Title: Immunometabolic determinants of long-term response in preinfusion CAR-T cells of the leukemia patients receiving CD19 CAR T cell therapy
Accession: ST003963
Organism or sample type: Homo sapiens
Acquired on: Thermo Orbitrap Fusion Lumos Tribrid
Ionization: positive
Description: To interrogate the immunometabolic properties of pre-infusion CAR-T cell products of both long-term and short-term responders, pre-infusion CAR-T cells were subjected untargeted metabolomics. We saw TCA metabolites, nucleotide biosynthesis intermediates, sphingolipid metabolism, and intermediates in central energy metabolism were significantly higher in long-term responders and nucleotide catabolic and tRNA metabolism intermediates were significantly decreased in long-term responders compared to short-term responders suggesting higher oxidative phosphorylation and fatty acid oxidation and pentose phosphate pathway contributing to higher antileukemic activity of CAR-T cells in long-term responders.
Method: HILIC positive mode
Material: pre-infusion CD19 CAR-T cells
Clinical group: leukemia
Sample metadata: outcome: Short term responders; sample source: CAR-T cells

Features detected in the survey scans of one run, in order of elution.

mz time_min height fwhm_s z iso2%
244.093 5.84 2.2e5 6 - -
232.154 5.84 1.0e5 4 - -
191.049 5.84 4.8e5 5 1 4
235.013 5.85 3.2e5 5 - -
95.060 5.85 2.1e5 3 - -
292.971 5.85 1.1e5 5 - -
100.087 5.87 4.6e5 3 - -
121.084 5.88 7.4e5 3 - -
101.071 5.89 9.5e5 2 - -
114.102 5.89 3.5e5 14 - -
200.968 5.89 1.0e5 25 - -
131.118 5.90 5.8e5 5 - -
352.215 5.90 9.5e4 42 - -
97.076 5.91 4.2e5 9 - -
71.060 5.91 2.3e5 4 - -
140.118 5.91 1.2e5 5 - -
118.123 5.92 3.6e5 6 - -
208.934 5.92 1.8e5 27 - -
214.984 5.92 9.7e4 10 - -
152.047 5.93 3.1e5 49 - -
210.100 5.93 1.2e5 22 - -
120.102 5.94 1.3e5 5 - -
367.094 5.94 1.3e5 15 - -
103.087 5.96 7.9e5 4 1 -
118.065 5.97 5.2e5 3 - -
191.085 5.97 1.3e5 8 - -
122.081 5.98 3.5e5 6 - -
83.060 6.00 6.0e5 9 1 -
167.078 6.00 1.8e5 5 - -
98.071 6.01 2.8e5 5 - -
186.953 6.01 1.0e5 18 - -
132.052 6.02 1.0e6 4 - -
122.081 6.02 5.7e5 2 1 -
167.081 6.02 4.8e5 6 - -
89.034 6.02 3.6e5 9 - -
101.071 6.03 1.0e6 14 1 -
122.096 6.03 7.6e5 21 - -
252.020 6.03 5.0e5 41 - -
228.020 6.03 3.3e5 36 - -
422.196 6.03 2.7e5 11 - -
171.113 6.03 1.7e5 11 - -
515.035 6.03 1.2e5 10 - -
159.092 6.03 1.1e5 7 - -
364.143 6.03 1.1e5 11 - -
394.104 6.03 1.1e5 8 - -
587.182 6.03 1.0e5 7 - -
72.044 6.03 1.0e5 81 - -
331.053 6.03 9.9e4 10 - -
425.068 6.03 9.2e4 4 - -
113.107 6.04 1.0e6 4 - -
188.071 6.04 5.1e5 5 - -
205.097 6.04 4.4e5 4 - -
103.050 6.04 2.6e5 8 - -
191.090 6.04 1.8e5 8 - -
310.979 6.04 1.7e5 7 - -
106.073 6.04 1.4e5 8 - -
94.073 6.04 1.3e5 6 - -
249.080 6.04 1.1e5 12 - -
141.983 6.04 1.0e5 19 - -
92.057 6.05 5.5e5 8 - -
168.086 6.05 4.8e5 9 - -
337.143 6.05 3.7e5 19 1 -
408.180 6.05 3.3e5 10 - -
389.092 6.05 3.3e5 7 1 35
411.074 6.05 3.3e5 9 - -
358.031 6.05 1.4e5 8 - -
371.119 6.06 5.7e5 8 1 -
145.084 6.06 3.2e5 9 - -
247.094 6.06 3.1e5 22 - -
210.993 6.06 2.2e5 35 - -
189.072 6.06 1.8e5 5 - -
103.054 6.06 1.7e5 7 - -
91.054 6.06 1.5e5 10 - -
413.069 6.06 1.3e5 9 - -
182.081 6.06 1.1e5 8 - -
245.067 6.06 1.0e5 8 - -
108.052 6.07 8.1e5 6 1 -
395.196 6.07 4.0e5 9 1 -
336.049 6.07 3.2e5 5 - -
265.058 6.07 2.8e5 8 - -
225.216 6.07 1.9e5 10 - -
120.076 6.07 1.8e5 8 - -
537.202 6.07 1.3e5 7 - -
210.050 6.07 1.2e5 9 - -
154.086 6.07 9.3e4 10 - -
122.081 6.08 7.7e5 12 - -
115.087 6.08 7.0e5 7 - -
430.162 6.08 6.0e5 9 1 -
399.118 6.08 5.3e5 8 1 -
166.157 6.08 3.6e5 11 - -
269.012 6.08 3.6e5 13 - -
393.101 6.08 3.4e5 9 - -
457.162 6.08 1.8e5 11 - -
165.051 6.08 1.5e5 20 - -
581.165 6.08 1.3e5 9 - -
271.009 6.08 1.1e5 13 - -
283.031 6.09 4.4e5 9 - -
87.092 6.09 3.4e5 21 - -
287.040 6.09 3.3e5 11 - -
284.099 6.09 2.1e5 7 - -
